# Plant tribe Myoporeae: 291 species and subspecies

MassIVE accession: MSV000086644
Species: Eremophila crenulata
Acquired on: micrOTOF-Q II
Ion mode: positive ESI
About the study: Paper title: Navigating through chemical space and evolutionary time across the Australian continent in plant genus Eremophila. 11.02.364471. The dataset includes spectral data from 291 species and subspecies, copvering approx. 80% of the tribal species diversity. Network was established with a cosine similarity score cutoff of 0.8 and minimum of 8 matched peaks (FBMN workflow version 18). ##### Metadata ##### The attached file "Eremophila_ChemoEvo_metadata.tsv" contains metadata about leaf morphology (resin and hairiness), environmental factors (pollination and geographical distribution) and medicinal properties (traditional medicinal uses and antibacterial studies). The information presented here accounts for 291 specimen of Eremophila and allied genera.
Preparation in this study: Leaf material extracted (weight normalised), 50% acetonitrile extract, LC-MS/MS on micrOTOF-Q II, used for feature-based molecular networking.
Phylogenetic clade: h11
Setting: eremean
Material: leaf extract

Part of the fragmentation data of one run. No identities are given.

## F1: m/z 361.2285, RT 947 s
131.085 <9999>; 173.131 <5102>; 255.210 <4912>; 145.100 <4758>; 143.084 <3195>; 283.205 <3154>; 109.100 <3012>; 199.146 <2944>; 69.069 <2890>; 189.090 <2800>;
95.086 <2411>; 81.069 <2292>; 105.071 <2109>; 159.116 <2081>

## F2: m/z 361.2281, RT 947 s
131.084 <9999>; 255.211 <5273>; 145.101 <4814>; 173.133 <3862>; 143.086 <3462>; 189.090 <3232>; 81.069 <2993>; 109.100 <2951>; 199.149 <2927>; 69.069 <2829>;
283.204 <2754>; 117.068 <2583>; 171.115 <2246>; 91.054 <2224>

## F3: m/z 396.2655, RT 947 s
255.210 <9999>; 131.085 <7660>; 173.133 <3859>; 283.205 <3449>; 145.100 <3125>; 199.148 <3039>; 105.070 <2780>; 143.085 <2580>; 95.085 <2424>; 109.100 <2379>;
69.069 <1942>; 117.069 <1941>; 185.132 <1905>; 256.212 <1892>

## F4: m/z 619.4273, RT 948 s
301.214 <9999>; 255.210 <8437>; 283.204 <8349>; 273.223 <3945>; 189.091 <3933>; 131.085 <3589>; 149.060 <2541>; 302.215 <2452>; 284.208 <1922>; 245.153 <1898>;
145.100 <1838>; 109.102 <1697>; 199.147 <1565>; 175.074 <1498>

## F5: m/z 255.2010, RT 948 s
157.100 <9999>; 143.086 <9628>; 173.132 <9179>; 171.116 <9042>; 131.085 <8891>; 199.147 <8359>; 129.070 <7934>; 145.100 <7348>; 105.069 <7319>; 91.053 <7084>;
185.131 <6303>; 117.068 <5566>; 95.087 <5537>; 119.085 <5141>

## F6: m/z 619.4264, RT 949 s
301.214 <9999>; 283.205 <7553>; 255.210 <7367>; 189.090 <4106>; 131.084 <3930>; 273.222 <2973>; 149.060 <2325>; 302.220 <2322>; 145.101 <2051>; 284.207 <1732>;
199.147 <1723>; 191.106 <1549>; 109.100 <1542>; 256.214 <1526>

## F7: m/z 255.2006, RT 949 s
143.085 <9999>; 173.132 <9859>; 171.116 <9333>; 131.086 <9238>; 157.100 <8489>; 129.069 <8445>; 95.085 <8254>; 91.054 <7652>; 105.069 <7556>; 199.146 <7157>;
145.101 <7138>; 81.070 <6884>; 185.132 <6852>; 119.084 <5688>

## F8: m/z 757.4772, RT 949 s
301.215 <9999>; 255.210 <9027>; 343.225 <6899>; 283.205 <4975>; 131.085 <2322>; 302.219 <2018>; 319.226 <1860>; 361.238 <1826>; 273.219 <1738>; 256.214 <1653>;
344.229 <1449>; 315.230 <1271>; 189.091 <946>; 284.207 <928>

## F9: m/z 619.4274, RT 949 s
301.214 <9999>; 283.204 <8734>; 255.210 <8173>; 189.091 <4084>; 131.084 <3757>; 273.220 <3303>; 149.060 <2810>; 302.219 <2534>; 284.207 <2154>; 145.101 <2138>;
199.148 <1958>; 109.101 <1842>; 175.074 <1660>; 256.212 <1628>

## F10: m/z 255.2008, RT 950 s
143.086 <9999>; 173.131 <9189>; 131.084 <8559>; 157.101 <7602>; 171.117 <7099>; 145.101 <6772>; 105.069 <6401>; 199.147 <6288>; 91.054 <6059>; 185.134 <5732>;
129.070 <5541>; 95.085 <5244>; 159.116 <5068>; 117.069 <4794>

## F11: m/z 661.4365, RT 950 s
255.209 <9999>; 283.205 <7846>; 131.085 <7309>; 301.215 <2951>; 145.100 <2438>; 256.211 <2147>; 343.222 <2026>; 109.101 <1815>; 173.132 <1677>; 199.150 <1623>;
189.090 <1387>; 284.208 <1383>; 143.084 <890>; 185.131 <890>

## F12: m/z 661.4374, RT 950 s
255.211 <9999>; 283.204 <8754>; 131.085 <7153>; 301.217 <3261>; 256.213 <2489>; 145.101 <2384>; 199.149 <2261>; 343.225 <2203>; 189.090 <1825>; 284.207 <1792>;
109.103 <1339>; 159.116 <1265>; 105.069 <1232>; 173.131 <1185>
